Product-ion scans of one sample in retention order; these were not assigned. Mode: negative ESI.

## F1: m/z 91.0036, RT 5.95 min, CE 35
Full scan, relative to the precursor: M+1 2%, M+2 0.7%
[
83.7772 (91)
82.7281 (100)
73.0655 (89)
59.8858 (79)
57.4329 (83)
57.0100 (76)
51.8155 (82)
]

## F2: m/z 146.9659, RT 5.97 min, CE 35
[
146.9649 (8)
134.9584 (6)
102.9481 (13)
102.9368 (7)
102.9312 (29)
100.9328 (9)
100.9250 (8)
86.0245 (7)
76.1049 (7)
61.9878 (100)
]

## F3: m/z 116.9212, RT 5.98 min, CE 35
[
100.9254 (4)
99.9252 (100)
]

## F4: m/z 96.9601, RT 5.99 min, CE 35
[
96.9595 (100)
79.9568 (37)
78.9585 (37)
]

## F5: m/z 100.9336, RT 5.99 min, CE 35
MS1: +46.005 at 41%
[
83.1405 (100)
82.4473 (97)
62.0903 (89)
55.2961 (93)
]

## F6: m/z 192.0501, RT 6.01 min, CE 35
[
185.1573 (57)
185.0258 (49)
150.0386 (80)
146.0233 (55)
145.1579 (42)
137.9400 (45)
118.0289 (50)
103.9483 (100)
102.9480 (85)
70.9504 (47)
61.9877 (46)
]

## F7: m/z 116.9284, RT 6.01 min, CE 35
[
116.9277 (92)
99.9251 (100)
]

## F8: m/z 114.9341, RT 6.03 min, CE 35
[
114.9333 (100)
101.2878 (8)
97.9307 (92)
82.6253 (11)
51.9986 (7)
]

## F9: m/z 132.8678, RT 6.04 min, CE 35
[
132.8670 (33)
130.9590 (4)
122.0507 (4)
115.9200 (100)
115.0026 (6)
102.9312 (15)
100.9330 (67)
99.9249 (14)
96.9687 (5)
90.9632 (4)
78.9583 (7)
75.9248 (4)
69.0466 (4)
63.8862 (4)
63.0223 (4)
57.0438 (4)
54.0808 (3)
]

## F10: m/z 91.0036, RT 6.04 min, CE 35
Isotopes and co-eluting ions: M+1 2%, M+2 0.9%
[
70.2834 (91)
63.5683 (100)
]

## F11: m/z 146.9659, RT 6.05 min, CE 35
[
140.8676 (6)
127.0795 (6)
102.9481 (6)
102.9312 (24)
76.0397 (5)
73.9870 (5)
70.0293 (5)
61.9879 (100)
]

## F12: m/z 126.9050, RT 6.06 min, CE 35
[
126.9044 (100)
109.4674 (13)
99.9421 (13)
98.3909 (12)
94.3441 (13)
84.2061 (12)
79.7900 (12)
70.9304 (13)
67.6736 (14)
55.4823 (12)
51.8069 (12)
]

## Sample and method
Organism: Homo sapiens
Acquired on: Thermo Fusion Tribrid Orbitrap
Material: colon biopsy
Clinical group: ulcerative colitis
Treatment: before FMT-AID
This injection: sample source: Biopsy; factor: Pre-FMT; chromatography: Reversed phase; ACQUITY UPLC CSH C18 (100 x 1 mm, 1.7 um)
Study: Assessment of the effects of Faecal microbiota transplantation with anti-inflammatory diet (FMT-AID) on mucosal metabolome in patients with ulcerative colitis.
